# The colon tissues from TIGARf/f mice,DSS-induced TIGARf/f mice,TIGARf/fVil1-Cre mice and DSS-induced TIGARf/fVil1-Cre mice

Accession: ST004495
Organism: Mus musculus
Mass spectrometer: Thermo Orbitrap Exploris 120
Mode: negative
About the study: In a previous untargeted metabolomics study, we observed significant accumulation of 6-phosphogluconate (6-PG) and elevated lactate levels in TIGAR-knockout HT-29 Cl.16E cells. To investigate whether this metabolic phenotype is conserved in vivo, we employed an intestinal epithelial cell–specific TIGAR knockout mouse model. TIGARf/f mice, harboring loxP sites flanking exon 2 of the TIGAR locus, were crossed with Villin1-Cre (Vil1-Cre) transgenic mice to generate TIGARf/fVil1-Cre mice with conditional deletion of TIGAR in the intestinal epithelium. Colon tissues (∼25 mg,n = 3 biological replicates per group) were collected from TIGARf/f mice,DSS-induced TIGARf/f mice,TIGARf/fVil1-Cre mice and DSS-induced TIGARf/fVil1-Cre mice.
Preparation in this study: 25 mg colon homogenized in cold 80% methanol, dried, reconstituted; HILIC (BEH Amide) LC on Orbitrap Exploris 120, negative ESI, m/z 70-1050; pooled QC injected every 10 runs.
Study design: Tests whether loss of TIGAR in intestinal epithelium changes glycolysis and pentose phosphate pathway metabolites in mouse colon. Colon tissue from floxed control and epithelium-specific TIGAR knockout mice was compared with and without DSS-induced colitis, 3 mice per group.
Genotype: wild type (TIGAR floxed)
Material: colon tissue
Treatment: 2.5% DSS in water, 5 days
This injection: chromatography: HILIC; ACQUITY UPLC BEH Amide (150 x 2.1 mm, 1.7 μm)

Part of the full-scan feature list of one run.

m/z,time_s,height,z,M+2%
153.019,54,2.0e6,-,-
333.007,54,1.8e6,1,-
85.004,54,1.5e6,-,-
564.344,54,4.4e6,1,7
773.588,54,2.4e6,1,18
353.200,54,8.6e6,1,4
491.341,54,4.0e6,1,12
695.312,54,2.0e6,1,10
423.326,55,2.3e6,1,-
183.005,55,1.7e6,-,-
407.295,55,1.2e6,1,-
585.329,55,3.2e7,1,21
301.166,55,2.9e6,1,-
515.353,55,1.7e6,1,-
667.332,55,1.2e6,1,27
517.266,55,1.0e7,1,17
116.929,55,5.8e6,-,-
645.295,55,2.6e6,1,26
648.325,55,2.2e6,1,27
223.028,55,1.8e6,-,-
621.305,55,1.7e6,1,52
241.088,55,1.4e6,-,-
321.044,56,2.2e7,1,5
421.236,56,3.0e6,1,-
163.114,56,2.8e6,1,-
479.283,56,2.4e6,1,-
425.258,56,1.6e6,-,-
233.971,56,1.4e6,-,-
339.232,56,3.5e8,1,3
443.247,56,3.5e8,1,11
525.250,56,1.5e7,1,13
333.229,56,1.4e7,1,5
887.502,56,1.1e7,1,50
427.215,56,5.9e6,1,10
291.197,56,1.8e6,1,-
343.025,56,1.3e6,-,-
325.218,56,1.3e6,-,-
118.993,56,1.3e6,-,-
777.482,56,1.2e6,-,-
485.282,56,2.0e7,1,5
479.224,56,1.6e7,1,42
503.214,56,8.2e6,1,20
359.152,56,7.7e6,1,7
202.079,56,6.6e6,1,-
506.243,56,5.0e6,1,15
545.261,56,1.9e6,1,-
203.087,56,1.5e6,-,-
541.224,56,1.5e6,1,26
403.216,56,6.1e6,1,-
563.235,56,4.1e6,1,20
375.184,57,6.1e7,1,8
233.155,57,1.3e7,1,-
247.170,57,9.4e6,1,-
116.929,57,5.9e6,-,-
397.226,57,5.5e6,1,5
435.151,57,1.8e6,1,-
355.227,57,1.7e6,-,-
655.422,57,1.2e6,1,-
205.160,57,3.7e7,1,-
501.235,57,2.0e6,1,18
291.091,57,1.8e6,-,-
411.161,57,1.4e6,-,-
281.158,57,1.3e6,-,-
786.508,57,3.4e6,1,27
317.197,57,2.0e6,-,-
726.302,57,1.3e6,1,41
564.344,57,1.2e6,1,-
762.508,57,2.1e6,1,24
307.122,57,1.4e6,-,-
339.199,58,6.8e7,1,4
421.203,58,2.8e6,1,-
211.134,58,2.8e6,1,-
289.166,58,1.3e6,-,-
182.009,58,1.3e6,-,-
221.155,58,1.9e6,1,-
301.166,59,5.5e8,1,6
361.187,59,9.0e7,1,6
603.339,59,4.6e7,1,21
344.171,59,1.5e7,1,6
374.244,59,1.3e7,1,-
337.143,59,9.3e6,1,37
585.329,59,3.9e6,1,26
441.252,59,3.3e6,1,-
434.266,59,2.5e6,1,-
347.171,59,2.0e6,1,-
239.060,59,2.0e6,-,-
437.240,59,1.3e6,-,-
403.179,59,1.2e6,1,-
325.184,59,9.7e7,1,5
202.079,59,6.2e6,1,-
407.187,59,4.6e6,1,-
223.028,59,4.3e6,-,-
543.296,59,6.6e6,1,7
261.135,59,6.0e6,1,9
249.150,59,3.9e6,1,-
410.161,59,1.7e6,-,-
203.087,59,1.6e6,-,-
188.002,59,1.4e6,-,-
209.949,59,1.3e6,-,-
126.905,59,2.7e6,-,-
417.210,59,1.7e6,1,-
417.322,60,3.0e6,1,-
311.169,60,8.8e7,1,4
437.290,60,6.6e6,1,-
155.027,60,4.3e6,1,37
393.171,60,4.1e6,1,-
461.290,60,1.3e6,-,-
439.306,60,1.3e6,1,-
277.144,60,1.2e6,1,-
415.306,60,1.2e6,-,-
233.103,60,2.8e7,1,6
413.290,60,2.0e6,1,-
234.103,60,1.8e6,1,-
293.125,60,1.3e6,-,-
389.290,61,5.4e6,1,-
377.164,61,2.5e6,1,-
200.012,61,2.1e6,-,-
485.279,61,1.3e6,1,-
503.214,61,2.9e6,1,19
584.220,61,2.6e6,1,20
349.002,61,1.6e6,1,-
297.153,61,2.9e7,1,4
379.155,61,1.3e6,1,-
315.145,62,1.5e6,1,11
653.301,62,2.6e6,1,8
158.061,62,1.6e6,1,-
165.041,63,2.3e6,-,-
473.218,63,2.2e7,1,6
456.203,63,1.7e6,1,-
151.040,63,1.2e6,1,-
212.002,63,8.1e6,1,5
445.186,64,7.1e6,1,5
203.082,64,1.4e6,1,-
138.020,65,2.3e6,1,-
445.200,65,1.5e6,1,-
365.342,65,1.4e6,1,-
171.139,65,4.7e6,1,-
239.129,65,1.3e7,1,1
195.139,65,1.0e7,1,-
112.986,65,7.0e6,1,-
359.295,65,5.3e6,1,2
357.279,65,2.6e6,1,-
363.326,65,1.8e6,1,-
321.132,65,1.4e6,1,-
337.311,66,3.2e6,1,-
487.197,66,1.5e6,1,-
355.264,66,2.5e6,1,-
331.264,66,5.0e7,1,2
413.267,66,6.5e6,1,-
335.296,66,2.3e6,1,-
333.280,66,2.2e6,1,-
121.030,66,2.1e6,1,-
416.241,66,1.2e6,1,-
311.296,67,5.3e6,1,-
391.282,67,2.3e6,1,-
217.018,67,1.5e6,-,-
309.280,67,1.8e7,1,2
329.249,67,1.6e7,1,-
387.251,67,4.3e6,1,-
411.251,67,1.6e6,1,-
389.267,67,1.3e6,1,-
305.249,67,5.9e7,1,2
307.264,67,1.6e7,1,-
295.264,67,2.2e6,1,-
297.280,67,2.0e6,1,-
363.251,67,8.1e6,1,-
631.469,67,1.5e6,1,-
381.241,67,1.3e6,-,-
281.249,68,2.3e8,1,-
385.235,68,1.1e7,1,-
609.486,68,6.2e6,1,22
607.471,68,5.5e6,1,-
629.455,68,5.5e6,1,-
587.502,68,4.2e6,1,-
388.210,68,3.1e6,1,-
395.243,68,2.5e6,1,-
259.243,68,2.3e6,1,-
187.051,68,1.8e6,-,-
85.004,68,1.8e6,-,-
283.264,68,3.4e8,1,2
303.233,68,3.3e8,1,2
365.267,68,1.0e7,1,-
116.929,68,6.4e6,-,-
589.518,68,3.1e6,1,-
379.251,68,2.1e6,1,-
565.520,68,1.8e6,1,-
203.087,68,1.8e6,-,-
567.536,68,1.4e6,1,-
368.241,68,1.2e6,-,-
202.079,68,8.1e6,1,-
585.486,68,4.5e6,1,-
299.202,68,3.7e6,1,-
583.471,68,2.3e6,1,-
563.504,68,1.8e6,-,-
258.088,68,1.3e6,-,-
279.233,69,2.8e8,1,-
361.235,69,9.4e6,1,-
301.217,69,5.3e6,1,-
653.455,69,1.6e6,-,-
633.486,69,1.2e6,1,-
327.233,69,1.1e8,1,2
269.249,69,5.8e6,1,-
581.455,69,2.8e6,1,-
267.233,69,2.3e6,1,-
203.002,69,2.2e6,-,-
225.150,69,2.1e6,-,-
677.455,69,1.8e6,-,-
412.210,69,1.7e6,-,-
561.487,69,1.4e6,-,-
364.210,69,1.2e6,-,-
409.235,69,4.6e6,1,-
557.455,69,2.9e6,1,-
207.139,69,1.6e6,-,-
605.455,69,3.4e6,1,-
228.078,69,1.4e6,-,-
405.228,69,1.2e6,-,-
255.233,70,6.9e8,1,1
277.217,70,1.3e7,1,-
511.473,70,3.7e6,1,-
601.448,70,1.6e6,-,-
178.051,70,1.3e6,-,-
253.217,70,3.7e7,1,11
337.236,70,2.9e7,1,2
533.455,70,1.1e7,1,-
353.209,70,3.4e6,1,-
351.220,70,3.3e6,1,-
320.221,70,2.6e6,1,-
237.186,70,2.6e6,1,-
341.269,70,2.4e6,1,-
549.429,70,1.5e6,1,-
615.458,70,2.7e6,1,-
340.211,70,2.5e6,1,-
335.221,70,1.8e6,-,-
531.439,70,1.5e6,1,-
251.202,71,2.2e6,1,-
419.239,71,2.1e6,1,-
241.217,71,1.0e7,1,-
200.083,71,6.2e6,1,-
323.220,71,1.2e6,-,-
235.083,71,2.4e6,-,-
227.202,72,4.5e7,1,1
309.205,72,7.1e6,1,2
391.207,72,1.2e6,1,-
225.186,72,4.6e6,1,7
653.301,73,2.8e6,1,8
297.244,73,1.6e6,1,-
249.186,73,3.0e6,1,-
213.186,73,1.9e6,1,-
223.170,73,4.0e6,1,-
228.078,74,2.4e6,1,-
233.013,74,4.6e6,1,5
199.170,75,1.4e7,1,1
281.173,75,3.2e6,1,-
82.954,75,1.4e6,-,-
347.259,75,1.5e6,1,-
323.223,76,9.1e6,1,2
269.212,76,2.3e6,1,-
185.155,76,2.2e6,1,-
121.030,76,2.0e6,1,-
277.181,77,1.7e7,1,2
359.183,77,2.0e6,1,-
143.108,77,1.6e6,1,-
209.949,78,1.3e6,-,-
243.899,78,4.5e6,-,-
245.895,78,1.7e6,-,-
171.139,78,5.7e6,1,-
253.143,78,1.7e6,1,-
321.244,78,1.2e6,1,-
299.259,79,1.7e6,1,-
219.077,79,1.4e6,1,-
159.056,79,1.4e6,1,-
319.228,80,1.5e7,1,2
295.228,80,8.0e6,1,2
401.231,80,2.2e6,1,-
343.227,80,1.4e6,1,-
248.133,80,1.2e6,-,-
434.237,80,1.7e6,1,-
157.123,81,1.7e7,1,-
239.127,81,4.0e6,1,-
410.237,81,2.0e6,1,-
297.244,81,2.3e6,1,-
209.990,81,1.8e6,-,-
390.268,82,6.5e6,1,-
388.252,82,4.4e6,1,3
207.012,82,2.8e6,1,-
195.139,82,2.4e6,1,-
947.505,82,2.3e6,1,-
249.153,82,1.8e6,1,5
865.502,82,5.3e7,1,-
869.532,82,8.0e6,1,26
271.228,82,3.5e6,1,-
96.168,82,2.6e6,-,-
96.279,82,1.4e6,-,-
841.502,82,2.1e7,1,-
843.516,82,1.1e7,1,-
362.236,82,4.7e6,1,-
218.046,82,4.2e6,1,-
386.237,82,4.1e6,1,-
817.502,82,4.3e7,1,-
819.516,82,2.3e7,1,-
793.502,82,1.9e7,1,-
795.516,82,8.5e6,1,19
202.079,82,2.5e6,-,-
90.834,82,2.0e6,-,-
815.486,82,2.0e6,1,-
899.505,82,1.5e6,1,-
188.039,83,3.7e6,1,-
791.485,83,2.8e6,1,-
143.108,83,2.5e6,1,-
255.124,83,1.4e6,1,-
769.502,83,2.0e7,1,-
137.024,83,1.3e7,1,-
771.516,83,9.9e6,1,18
279.197,83,7.7e6,1,-
627.499,83,6.4e6,1,9
269.212,83,3.1e6,1,-
767.486,83,2.2e6,1,-
212.020,83,1.7e6,1,-
93.035,83,1.3e6,-,-
433.345,83,4.2e7,1,4
206.086,83,1.7e6,-,-
269.131,84,1.1e7,1,-
515.348,84,1.8e6,1,-
551.372,84,1.7e6,-,-
309.171,84,1.6e6,1,-
445.186,84,1.4e6,1,-
171.012,84,4.7e6,1,5
177.040,84,3.3e6,-,-
299.259,84,1.3e6,-,-
736.519,84,6.4e6,1,15
216.078,84,5.6e6,1,-
762.535,84,1.6e6,1,-
375.178,85,4.0e6,1,3
146.966,85,3.5e6,-,-
141.017,86,7.3e6,-,-
293.176,86,2.7e7,1,2
236.105,86,6.3e6,1,1
221.155,86,3.6e6,1,-
378.153,86,2.3e6,1,3
217.062,86,2.1e6,1,-
323.076,88,1.2e6,1,-
241.073,88,1.0e7,1,1
243.899,91,2.7e7,-,-
245.895,91,1.1e7,-,-
247.892,91,1.4e6,-,-
146.966,91,8.5e6,-,-
244.897,91,8.2e6,1,5
209.949,91,6.7e6,1,15
198.904,91,6.3e6,-,-
225.927,91,3.7e6,-,-
401.898,91,1.2e6,-,-
231.944,92,1.7e6,-,-
85.004,94,2.2e6,-,-
349.104,100,2.1e6,1,3
307.094,100,1.2e6,1,-
221.155,100,1.2e6,1,-
293.176,100,8.6e6,1,2
236.105,100,1.9e6,1,-
375.178,100,1.5e6,1,-
241.073,101,1.3e6,1,-
249.088,102,8.3e6,1,-
291.099,102,7.3e6,1,2
231.078,113,9.4e6,1,1
209.155,113,1.2e6,1,-
230.093,114,4.7e6,1,1
593.130,115,1.3e6,1,-
146.966,115,2.9e6,-,-
129.019,118,3.9e6,1,-
79.957,125,1.2e6,-,-
79.957,126,1.5e6,-,-
147.030,127,9.5e6,1,1
79.957,127,1.8e6,-,-
129.019,128,2.0e6,1,-
158.061,129,1.6e6,-,-
79.957,131,3.1e6,-,-
204.954,132,2.2e6,-,-
119.976,132,7.8e7,1,4
198.904,132,1.4e6,-,-
245.029,132,1.4e6,1,-
111.020,133,3.8e7,1,-
243.899,133,1.9e7,1,40
269.009,133,1.6e6,1,-
146.966,137,2.7e6,-,-
296.082,137,1.2e6,1,5
134.047,137,1.3e6,1,-
72.993,137,1.6e6,-,-
72.993,139,3.3e6,-,-
72.993,140,4.0e6,-,-
241.083,143,2.7e6,-,-
242.176,143,2.4e6,1,-
351.217,144,3.7e6,1,3
218.958,144,1.9e6,-,-
235.974,147,4.5e6,-,-
72.993,151,3.1e6,-,-
194.013,151,3.3e7,1,4
183.066,152,1.9e7,1,-
299.006,152,1.3e6,1,-
168.836,152,1.2e6,-,-
866.590,156,1.8e6,1,-
864.576,157,2.9e6,1,-
